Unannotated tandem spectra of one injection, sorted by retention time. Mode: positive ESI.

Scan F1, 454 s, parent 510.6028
{"mass": [162.0363, 163.1205, 191.0796, 192.0616, 193.0733, 209.1912, 210.0753, 211.0920, 491.6003, 492.5508, 493.3152],
 "rel_int": [41, 141, 176, 403, 142, 57, 999, 54, 469, 643, 107]}

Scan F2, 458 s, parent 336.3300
{"mass": [212.2234, 226.2101, 240.2325, 301.2753, 318.2999, 319.3233],
 "rel_int": [41, 44, 46, 384, 53, 999]}

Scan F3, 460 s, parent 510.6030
{"mass": [133.0845, 134.0906, 162.1111, 163.1172, 164.1233, 191.0902, 192.0961, 193.1021, 210.1291, 255.2325],
 "rel_int": [60, 48, 89, 506, 333, 408, 999, 367, 769, 276]}

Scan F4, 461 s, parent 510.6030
{"mass": [163.1698, 191.1878, 192.1578, 193.1507, 209.2505, 210.1591, 211.1227, 255.2763, 463.6715, 464.6595, 490.7564, 491.7071, 492.6646, 493.4166],
 "rel_int": [122, 178, 341, 139, 91, 999, 64, 41, 241, 349, 50, 404, 603, 308]}

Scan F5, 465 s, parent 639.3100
{"mass": [393.0869, 394.0905, 395.0923, 526.1840, 527.1867, 582.2474, 583.2496, 639.3127],
 "rel_int": [50, 84, 73, 167, 309, 296, 999, 145]}

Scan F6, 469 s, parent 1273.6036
{"mass": [337.0271, 393.0881, 525.1775, 581.2431, 637.3052],
 "rel_int": [44, 89, 276, 999, 284]}

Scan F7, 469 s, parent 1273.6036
{"mass": [525.1575, 581.2183, 637.2703],
 "rel_int": [116, 363, 999]}

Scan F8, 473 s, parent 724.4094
{"mass": [416.4684, 454.2108, 481.4937, 534.7485, 535.5337, 626.3278, 635.6523, 637.2897, 638.2792, 660.4235, 664.4794, 673.3842, 677.3264, 686.0205, 690.3503, 705.5186, 706.5914, 707.4540],
 "rel_int": [504, 363, 424, 215, 214, 364, 308, 433, 693, 329, 225, 297, 295, 610, 382, 215, 932, 999]}

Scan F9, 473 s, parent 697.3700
{"mass": [637.2969, 638.3234, 659.2975, 660.3254, 688.5802],
 "rel_int": [999, 106, 624, 135, 222]}

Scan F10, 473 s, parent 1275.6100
{"mass": [525.1732, 526.1654, 527.2448, 581.2558, 582.2397, 583.2216, 637.3587, 638.3503, 639.3096],
 "rel_int": [97, 118, 50, 234, 348, 182, 632, 999, 606]}

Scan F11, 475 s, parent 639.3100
{"mass": [394.0896, 395.0923, 526.1836, 527.1862, 582.2471, 583.2495, 639.3130],
 "rel_int": [77, 59, 148, 308, 219, 999, 152]}

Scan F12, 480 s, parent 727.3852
{"mass": [313.1208, 369.1834, 370.1867, 557.2073, 558.2102, 613.2702, 614.2744, 669.3332, 670.3365, 671.3405],
 "rel_int": [88, 437, 83, 214, 74, 855, 291, 999, 408, 52]}

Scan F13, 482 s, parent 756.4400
{"mass": [369.1833, 557.2044, 613.2703, 669.3332, 756.4385],
 "rel_int": [140, 73, 507, 999, 171]}

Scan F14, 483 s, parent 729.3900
{"mass": [369.1837, 370.1866, 558.2122, 613.2700, 614.2733, 615.2771, 669.3318, 670.3362, 671.3396, 729.3940],
 "rel_int": [74, 54, 51, 119, 335, 182, 172, 999, 579, 241]}

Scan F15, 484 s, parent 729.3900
{"mass": [669.5500, 670.4406, 671.3887],
 "rel_int": [216, 999, 212]}

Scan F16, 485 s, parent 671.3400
{"mass": [181.0264, 245.0944, 246.0976, 283.1099, 284.1134, 313.1207, 314.1241, 315.1263, 369.1836, 370.1867, 371.1893, 557.2076, 558.2112, 559.2135, 613.2696, 614.2739, 615.2763, 671.3392],
 "rel_int": [236, 67, 46, 105, 82, 242, 209, 52, 640, 885, 256, 144, 550, 256, 121, 999, 572, 320]}

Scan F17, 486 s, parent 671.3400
{"mass": [370.2821, 558.3357, 613.8397, 614.4573, 615.2620],
 "rel_int": [56, 55, 295, 999, 262]}

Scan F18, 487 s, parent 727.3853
{"mass": [97.8717, 141.9718, 156.9549, 331.1938, 369.1828, 438.1792, 557.2051, 613.2703, 637.2642, 669.3329],
 "rel_int": [49, 49, 45, 45, 329, 49, 192, 739, 41, 999]}

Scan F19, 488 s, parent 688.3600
{"mass": [149.8723, 170.0279, 184.0737, 226.0059, 353.2322, 415.1567, 493.0132, 507.8879],
 "rel_int": [112, 137, 999, 126, 123, 133, 127, 138]}

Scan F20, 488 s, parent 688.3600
{"mass": [653.4522, 670.5602, 671.3870],
 "rel_int": [40, 104, 999]}

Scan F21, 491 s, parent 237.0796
{"mass": [104.0913, 123.1237, 135.1092, 149.1316, 177.1378, 179.1999, 191.2253, 219.1536, 219.9056],
 "rel_int": [88, 77, 55, 41, 77, 70, 48, 999, 51]}

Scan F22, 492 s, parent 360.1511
{"mass": [255.2960, 283.1587, 311.0899, 315.1859, 325.2342, 341.6969, 343.1607],
 "rel_int": [102, 48, 634, 56, 124, 127, 999]}

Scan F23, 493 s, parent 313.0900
{"mass": [91.0386, 107.0523, 207.0326, 208.0327, 209.0289, 210.0116, 211.0087, 223.0276, 224.0282, 225.0427, 226.0437, 227.0054, 227.0397, 228.0230, 241.0384, 242.0388, 243.0348],
 "rel_int": [51, 256, 287, 317, 341, 95, 87, 347, 398, 846, 999, 44, 983, 58, 456, 573, 522]}

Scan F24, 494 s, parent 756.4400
{"mass": [669.4026, 721.4556, 739.3444, 747.3409, 748.1876],
 "rel_int": [999, 46, 686, 278, 66]}

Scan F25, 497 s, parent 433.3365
{"mass": [133.1085, 162.1109, 163.1171, 164.1010, 191.1122, 192.0962, 204.0994, 205.1056, 206.1117, 223.1385, 372.3094, 373.3160],
 "rel_int": [148, 193, 642, 41, 90, 42, 59, 999, 946, 599, 61, 217]}

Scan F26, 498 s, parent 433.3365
{"mass": [133.1023, 205.1409, 206.1260, 222.2687, 223.1475, 372.3779, 373.3409, 400.3613, 401.3156, 414.4186, 415.4604],
 "rel_int": [53, 130, 111, 45, 999, 44, 133, 226, 615, 120, 278]}

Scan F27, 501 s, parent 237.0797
{"mass": [104.0902, 105.0678, 109.1178, 113.0780, 123.1450, 149.1791, 177.1695, 179.2144, 191.1650, 195.1668, 201.1763, 209.0804, 219.1551, 220.2451],
 "rel_int": [182, 50, 63, 44, 60, 54, 118, 188, 132, 114, 127, 58, 999, 92]}

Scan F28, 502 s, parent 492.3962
{"mass": [403.6835, 404.3554, 405.3659, 413.4602, 431.4253, 432.3860, 433.2522, 434.3291, 435.2400, 446.2839, 447.3709, 448.3965, 449.3701, 456.4949, 457.3637, 474.3912, 475.2849, 483.6541],
 "rel_int": [115, 94, 92, 85, 293, 560, 360, 94, 98, 95, 516, 133, 191, 174, 319, 470, 999, 227]}

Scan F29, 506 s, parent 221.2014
{"mass": [123.1231, 133.1271, 137.1651, 151.1638, 161.1238, 161.9001, 163.1249, 175.1437, 177.2133, 179.0860, 193.1415, 203.2409, 204.1706],
 "rel_int": [72, 41, 58, 74, 129, 43, 242, 168, 75, 176, 67, 999, 94]}

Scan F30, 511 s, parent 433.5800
{"mass": [133.0834, 133.1084],
 "rel_int": [674, 999]}

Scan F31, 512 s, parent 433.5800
{"mass": [133.0652, 386.7453, 414.9286],
 "rel_int": [999, 56, 130]}

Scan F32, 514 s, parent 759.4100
{"mass": [133.0858, 241.0627, 245.0943, 283.2635, 284.2673, 371.1993, 401.2095, 459.2157, 701.3585],
 "rel_int": [58, 48, 84, 337, 124, 47, 999, 43, 436]}

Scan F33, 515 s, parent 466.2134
{"mass": [255.9983, 257.0625, 406.3235, 447.4400, 448.3383, 449.4127],
 "rel_int": [999, 106, 89, 222, 241, 243]}

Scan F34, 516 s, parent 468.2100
{"mass": [256.0156, 257.0190, 258.0125, 468.2116],
 "rel_int": [249, 157, 999, 809]}

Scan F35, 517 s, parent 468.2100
{"mass": [256.9935, 257.9720, 258.9771, 379.2411, 407.3492, 408.3124, 409.4071, 410.3802, 413.0681, 432.3640, 433.3806, 438.3674, 449.3839, 450.3350, 451.4057],
 "rel_int": [60, 687, 88, 58, 130, 442, 107, 96, 303, 71, 77, 63, 190, 362, 999]}

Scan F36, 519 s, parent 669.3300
{"mass": [181.0269, 245.0950, 283.1106, 313.1214, 369.1843, 370.1874, 557.2085, 558.2120, 613.2715, 614.2757, 669.3348],
 "rel_int": [77, 46, 73, 172, 720, 119, 389, 92, 999, 264, 743]}

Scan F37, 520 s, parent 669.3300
{"mass": [369.2820, 557.3144, 613.3120],
 "rel_int": [112, 109, 999]}

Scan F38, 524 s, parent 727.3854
{"mass": [355.4352, 367.0400, 371.3266, 409.9374, 503.4857, 508.7513, 549.3355, 564.4901, 632.6289, 637.3936, 654.6838, 660.1717, 667.5204, 669.2328, 671.5121, 683.6566, 694.5237, 709.5293],
 "rel_int": [57, 55, 66, 47, 68, 67, 60, 72, 52, 68, 60, 59, 148, 999, 99, 59, 45, 130]}

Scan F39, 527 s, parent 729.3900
{"mass": [613.4138, 614.3585, 669.4379, 670.4573, 671.4360, 711.5225],
 "rel_int": [41, 50, 281, 490, 999, 67]}

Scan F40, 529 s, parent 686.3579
{"mass": [101.0847, 131.8912, 133.0862, 202.8976, 247.0342, 255.2314, 496.2818, 509.3858, 519.5765, 626.3564, 634.4630, 648.6445],
 "rel_int": [257, 261, 999, 253, 272, 398, 664, 296, 275, 376, 285, 259]}

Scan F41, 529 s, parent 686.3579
{"mass": [429.1735, 431.2124, 496.4996, 556.4360, 558.3645, 601.5331, 609.5554, 623.4850, 626.4406, 627.5593, 628.3389, 641.4907, 650.3985, 651.5608, 654.6624, 667.7126, 668.5714, 669.6259],
 "rel_int": [72, 125, 94, 75, 69, 81, 65, 81, 254, 150, 122, 86, 67, 151, 67, 77, 360, 999]}

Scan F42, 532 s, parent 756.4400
{"mass": [500.3050, 658.3880, 669.3716, 671.3842, 680.5953, 693.2726, 696.4463, 697.3742, 698.4138, 699.4486, 712.3040, 713.3597, 721.3762, 730.6694, 737.5754, 738.5082, 739.5117, 747.1915],
 "rel_int": [280, 337, 706, 538, 400, 433, 999, 511, 811, 542, 414, 794, 447, 366, 659, 978, 815, 574]}

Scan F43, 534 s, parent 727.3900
{"mass": [481.3989, 483.2957, 595.4620, 597.4265, 629.6689, 653.5037, 664.1389, 666.8087, 667.4620, 668.3513, 669.3904, 670.3008, 685.0623, 691.4171, 695.6683, 701.7565, 709.4858, 710.5729],
 "rel_int": [101, 88, 85, 129, 237, 102, 97, 119, 478, 170, 999, 85, 97, 179, 160, 114, 568, 197]}

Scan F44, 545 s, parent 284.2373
{"mass": [123.0894, 224.1908, 225.1344, 242.8481, 252.3128, 266.1875, 267.2781],
 "rel_int": [53, 999, 63, 44, 167, 345, 365]}

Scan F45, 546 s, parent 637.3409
{"mass": [165.0316, 241.0634, 297.1259, 353.1886, 393.0876, 525.1614, 525.2271, 581.2158, 581.2878, 637.3446],
 "rel_int": [144, 72, 118, 994, 62, 98, 221, 169, 873, 999]}

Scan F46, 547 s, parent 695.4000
{"mass": [353.1883, 581.2798, 637.3428, 695.3947],
 "rel_int": [70, 185, 999, 406]}

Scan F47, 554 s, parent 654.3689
{"mass": [538.2029, 572.9049, 594.3247, 595.3297, 596.3576, 598.2320, 610.4922, 619.4276, 622.3768, 636.4214, 637.3351, 638.1375],
 "rel_int": [41, 46, 75, 44, 64, 69, 52, 69, 54, 133, 999, 42]}

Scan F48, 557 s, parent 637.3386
{"mass": [165.0314, 241.0633, 297.1255, 337.0246, 353.1883, 393.0872, 469.1169, 525.1776, 525.2495, 581.2368, 581.3149],
 "rel_int": [92, 46, 75, 87, 539, 213, 54, 434, 43, 999, 153]}

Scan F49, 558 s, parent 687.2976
{"mass": [198.9926, 331.0864, 387.1494, 519.1105, 575.1733, 631.2358, 687.2985],
 "rel_int": [187, 238, 643, 144, 770, 999, 225]}

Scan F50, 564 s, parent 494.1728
{"mass": [283.2592, 475.4765, 476.5273, 477.3836],
 "rel_int": [71, 54, 146, 999]}

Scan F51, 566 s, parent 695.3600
{"mass": [129.0820, 184.0739, 185.0774, 194.0667, 205.0138, 226.8011, 326.2787, 339.8714, 341.7787, 386.4583, 457.1949, 532.2766, 550.1782, 576.5362, 597.4890, 637.3036, 670.7886, 676.8289],
 "rel_int": [53, 999, 132, 54, 57, 54, 49, 64, 46, 48, 80, 57, 52, 46, 309, 212, 60, 46]}

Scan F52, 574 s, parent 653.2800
{"mass": [329.0981, 385.1605, 409.0645, 541.1584, 597.2213, 653.2832],
 "rel_int": [81, 41, 63, 327, 999, 824]}

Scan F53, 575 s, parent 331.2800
{"mass": [98.9846, 145.1046, 172.8839, 175.0158, 186.0583, 187.0616, 244.0738, 245.8172, 258.7293, 285.7344],
 "rel_int": [307, 375, 363, 939, 999, 429, 217, 224, 226, 231]}

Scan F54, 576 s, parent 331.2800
{"mass": [252.9643, 271.0733, 272.1277, 275.2303, 285.2202, 295.1990, 299.1925, 313.2392, 314.2317, 315.2455],
 "rel_int": [41, 122, 45, 48, 55, 64, 54, 999, 170, 44]}

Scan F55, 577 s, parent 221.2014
{"mass": [81.0960, 109.1200, 111.0708, 113.1465, 123.1195, 133.1328, 135.0719, 150.1157, 151.1666, 161.0679, 163.1716, 164.1918, 165.1741, 175.2135, 178.1533, 179.1566, 203.1469, 204.1959],
 "rel_int": [174, 120, 50, 60, 114, 106, 56, 71, 50, 225, 184, 72, 87, 396, 50, 173, 999, 99]}

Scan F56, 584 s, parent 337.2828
{"mass": [127.0010, 249.1723, 262.2155, 277.1513, 279.1752, 291.2335, 301.2357, 319.1453],
 "rel_int": [50, 72, 999, 96, 41, 56, 97, 449]}

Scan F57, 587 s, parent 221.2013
{"mass": [113.1419, 123.1242, 133.1646, 137.1532, 147.1701, 149.1907, 151.1841, 161.1255, 165.1522, 175.1672, 177.1147, 179.1542, 193.1287, 203.1850, 204.1974],
 "rel_int": [66, 85, 53, 48, 51, 58, 42, 197, 118, 389, 100, 239, 154, 999, 84]}

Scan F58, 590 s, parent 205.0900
{"mass": [107.0836, 121.1260, 123.1610, 135.1628, 145.0738, 149.1003, 159.1193, 161.1979, 162.1222, 164.0703, 177.1346, 187.2428],
 "rel_int": [76, 201, 88, 110, 321, 999, 227, 149, 47, 125, 450, 955]}

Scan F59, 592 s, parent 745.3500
{"mass": [687.2709, 727.4910, 728.5658],
 "rel_int": [999, 154, 116]}

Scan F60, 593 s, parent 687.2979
{"mass": [198.9927, 331.0868, 387.1499, 519.1113, 575.1742, 631.2369, 687.3000],
 "rel_int": [285, 340, 801, 194, 911, 999, 190]}

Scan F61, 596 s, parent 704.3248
{"mass": [686.7449, 687.3691, 695.2975, 696.0946],
 "rel_int": [87, 999, 677, 145]}

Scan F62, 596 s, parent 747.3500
{"mass": [547.4039, 561.4003, 662.4841, 687.4816, 688.3514, 689.3276, 729.0289, 729.6816, 730.6437, 739.0610],
 "rel_int": [65, 51, 65, 206, 383, 999, 72, 237, 96, 132]}

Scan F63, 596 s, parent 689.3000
{"mass": [198.9927, 200.9895, 331.0870, 332.0904, 333.0840, 387.1498, 388.1533, 389.1469, 520.1144, 521.1086, 575.1756, 576.1775, 577.1715, 632.2402, 633.2350, 689.2982],
 "rel_int": [112, 236, 81, 72, 294, 154, 213, 698, 53, 180, 73, 274, 906, 310, 999, 181]}

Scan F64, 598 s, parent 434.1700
{"mass": [237.1268, 385.1253, 417.0675],
 "rel_int": [259, 999, 376]}

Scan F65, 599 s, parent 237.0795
{"mass": [104.1078, 105.1057, 109.1007, 123.1159, 137.1421, 138.1697, 141.1500, 149.0934, 153.1065, 163.1275, 177.2076, 179.2223, 191.0881, 201.2225, 205.2414, 209.1104, 219.1117],
 "rel_int": [208, 49, 68, 67, 57, 101, 48, 48, 54, 57, 160, 277, 110, 95, 63, 67, 999]}

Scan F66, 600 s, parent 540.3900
{"mass": [104.1070, 105.1103, 184.0736, 185.0771, 186.0780, 522.3845, 540.3937],
 "rel_int": [343, 122, 999, 384, 228, 120, 267]}

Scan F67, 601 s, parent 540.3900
{"mass": [184.1794, 185.0660, 186.0467, 520.4763, 521.5925, 522.4324, 523.3779],
 "rel_int": [107, 47, 54, 40, 46, 999, 130]}

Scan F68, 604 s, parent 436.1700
{"mass": [237.1992, 238.1754, 239.1347, 387.0666, 417.7056, 418.4353, 419.2014],
 "rel_int": [62, 43, 136, 999, 45, 185, 326]}

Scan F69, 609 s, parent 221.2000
{"mass": [81.0759, 111.1179, 121.1270, 136.1775, 161.1260, 162.0751, 163.1424, 165.0860, 175.1143, 178.2162, 179.1694, 193.1527, 203.2076, 204.2251],
 "rel_int": [105, 47, 43, 58, 142, 55, 184, 88, 230, 57, 156, 211, 999, 89]}

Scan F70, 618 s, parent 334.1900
{"mass": [101.1391, 109.0951, 113.0665, 115.1410, 123.1534, 149.1117, 167.1212, 169.2154, 171.1885, 210.2445, 224.2809, 226.1655, 238.2172, 250.3097, 278.3387, 299.2516, 316.2535, 317.2874],
 "rel_int": [96, 80, 97, 76, 56, 79, 81, 58, 86, 78, 61, 56, 93, 74, 90, 216, 87, 999]}

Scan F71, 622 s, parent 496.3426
{"mass": [256.0157, 257.0191, 258.0127, 286.1442, 478.3307, 496.3424],
 "rel_int": [26, 17, 220, 22, 13, 999]}

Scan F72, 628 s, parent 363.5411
{"mass": [90.1261, 109.1008, 110.8574, 123.1180, 126.0339, 135.1172, 142.9444, 147.1190, 201.8797, 263.2651, 345.1987],
 "rel_int": [999, 551, 298, 429, 330, 564, 390, 404, 359, 366, 393]}

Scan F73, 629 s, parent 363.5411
{"mass": [99.0856, 123.1617, 149.1295, 150.8812, 195.1265, 233.1613, 247.1364, 257.3178, 265.2153, 275.2186, 303.1916, 305.2184, 307.2553, 317.3527, 319.1624, 320.3399, 327.3446, 347.3867],
 "rel_int": [323, 254, 429, 238, 501, 241, 999, 209, 271, 452, 550, 529, 470, 381, 358, 221, 269, 578]}

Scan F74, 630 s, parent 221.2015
{"mass": [95.0912, 113.0903, 123.1556, 125.0646, 133.1534, 151.1502, 161.1691, 163.1999, 165.0941, 175.2034, 177.1801, 179.1489, 193.1266, 203.2039, 204.1121],
 "rel_int": [62, 76, 46, 80, 94, 86, 217, 204, 40, 211, 46, 162, 206, 999, 78]}

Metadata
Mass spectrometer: LTQ Velos ETD
Study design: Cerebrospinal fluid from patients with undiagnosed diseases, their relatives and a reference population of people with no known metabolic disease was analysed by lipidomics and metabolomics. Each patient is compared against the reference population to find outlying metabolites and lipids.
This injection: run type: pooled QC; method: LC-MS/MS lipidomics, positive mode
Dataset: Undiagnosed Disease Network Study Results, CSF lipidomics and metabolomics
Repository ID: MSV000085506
